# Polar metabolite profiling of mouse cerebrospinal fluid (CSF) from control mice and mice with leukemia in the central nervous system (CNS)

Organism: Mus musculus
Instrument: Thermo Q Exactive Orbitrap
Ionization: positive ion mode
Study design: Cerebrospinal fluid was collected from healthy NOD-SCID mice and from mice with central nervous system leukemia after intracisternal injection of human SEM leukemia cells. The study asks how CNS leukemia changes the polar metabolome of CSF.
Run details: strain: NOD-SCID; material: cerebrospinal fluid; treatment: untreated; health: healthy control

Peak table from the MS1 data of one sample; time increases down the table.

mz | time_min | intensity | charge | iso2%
136.063 | 9.87 | 2.8e6 | - | -
113.071 | 9.87 | 1.9e6 | - | -
275.039 | 9.87 | 1.2e6 | - | -
234.097 | 9.87 | 1.1e6 | - | -
318.081 | 9.87 | 8.9e5 | - | -
153.071 | 9.87 | 4.9e5 | - | -
89.055 | 9.87 | 4.3e5 | - | -
200.103 | 9.87 | 4.2e5 | - | -
70.065 | 9.87 | 2.8e5 | - | -
156.029 | 9.87 | 2.3e5 | - | -
249.144 | 9.90 | 5.7e5 | - | -
115.086 | 9.90 | 4.5e5 | - | -
107.065 | 9.90 | 3.5e5 | - | -
425.043 | 9.90 | 2.7e5 | - | -
143.154 | 9.92 | 2.1e6 | - | -
282.118 | 9.92 | 1.6e6 | - | -
359.006 | 9.92 | 1.6e6 | - | -
250.154 | 9.92 | 1.2e6 | 1 | -
224.103 | 9.92 | 7.3e5 | - | -
267.118 | 9.92 | 2.7e5 | - | -
74.098 | 9.92 | 2.6e5 | - | -
351.896 | 9.92 | 2.2e5 | - | -
110.071 | 9.95 | 1.8e6 | - | -
223.119 | 9.95 | 1.5e6 | - | -
364.123 | 9.95 | 1.3e6 | - | -
312.092 | 9.95 | 1.2e6 | - | -
194.066 | 9.95 | 1.1e6 | - | -
262.050 | 9.95 | 6.0e5 | - | -
297.100 | 9.95 | 4.0e5 | - | -
652.052 | 9.95 | 3.6e5 | - | -
317.047 | 9.95 | 3.5e5 | - | -
242.126 | 9.95 | 3.2e5 | - | -
156.085 | 9.95 | 2.8e5 | - | -
175.023 | 9.95 | 2.6e5 | - | -
290.050 | 9.95 | 2.6e5 | - | -
428.139 | 9.95 | 2.2e5 | - | -
324.045 | 9.98 | 5.6e5 | - | -
218.113 | 9.98 | 4.0e5 | - | -
76.076 | 9.98 | 4.0e5 | - | -
544.010 | 9.98 | 3.8e5 | - | -
206.150 | 9.98 | 2.1e5 | - | -
285.119 | 9.98 | 2.1e5 | - | -
134.045 | 10.00 | 5.7e5 | - | -
407.030 | 10.00 | 4.2e5 | - | -
301.102 | 10.00 | 3.7e5 | - | -
219.133 | 10.00 | 3.3e5 | - | -
105.074 | 10.00 | 2.6e5 | - | -
364.086 | 10.00 | 2.6e5 | - | -
125.107 | 10.00 | 2.5e5 | - | -
370.075 | 10.00 | 2.1e5 | - | -
139.055 | 10.03 | 1.6e6 | - | -
329.061 | 10.03 | 1.2e6 | - | -
305.086 | 10.03 | 5.2e5 | - | -
467.126 | 10.03 | 3.3e5 | - | -
331.113 | 10.03 | 2.8e5 | - | -
84.064 | 10.03 | 2.6e5 | - | -
419.081 | 10.06 | 2.5e6 | 1 | -
299.037 | 10.06 | 1.5e6 | - | -
454.118 | 10.06 | 1.2e6 | - | -
459.074 | 10.06 | 9.7e5 | - | -
437.092 | 10.06 | 9.5e5 | - | -
279.118 | 10.06 | 8.5e5 | - | -
482.150 | 10.06 | 5.9e5 | - | -
201.039 | 10.06 | 4.3e5 | - | -
530.054 | 10.06 | 2.8e5 | - | -
304.186 | 10.06 | 2.5e5 | - | -
221.076 | 10.08 | 1.9e6 | - | -
321.044 | 10.08 | 1.3e6 | - | -
602.155 | 10.08 | 9.2e5 | - | -
176.055 | 10.08 | 9.0e5 | - | -
360.149 | 10.08 | 5.6e5 | - | -
271.092 | 10.08 | 5.6e5 | - | -
98.984 | 10.08 | 3.9e5 | - | -
333.140 | 10.08 | 3.7e5 | - | -
305.133 | 10.08 | 2.2e5 | - | -
247.044 | 10.11 | 1.4e6 | - | -
342.138 | 10.11 | 1.3e6 | - | -
173.021 | 10.11 | 1.1e6 | - | -
321.053 | 10.11 | 1.0e6 | - | -
366.083 | 10.11 | 8.1e5 | - | -
270.044 | 10.11 | 6.3e5 | - | -
383.749 | 10.11 | 5.2e5 | - | -
442.118 | 10.11 | 4.7e5 | - | -
339.120 | 10.11 | 3.8e5 | - | -
315.011 | 10.11 | 3.1e5 | - | -
171.028 | 10.11 | 2.7e5 | - | -
185.184 | 10.11 | 2.5e5 | - | -
277.150 | 10.14 | 1.3e6 | - | -
161.128 | 10.14 | 4.6e5 | - | -
365.105 | 10.14 | 4.4e5 | - | -
287.158 | 10.14 | 4.0e5 | - | -
156.149 | 10.14 | 3.2e5 | - | -
152.070 | 10.14 | 2.3e5 | - | -
536.181 | 10.16 | 2.6e5 | - | -
267.097 | 10.16 | 2.3e5 | - | -
388.144 | 10.19 | 6.0e5 | - | -
282.859 | 10.19 | 5.8e5 | - | -
192.067 | 10.19 | 5.1e5 | - | -
201.159 | 10.19 | 4.6e5 | - | -
417.065 | 10.19 | 2.6e5 | - | -
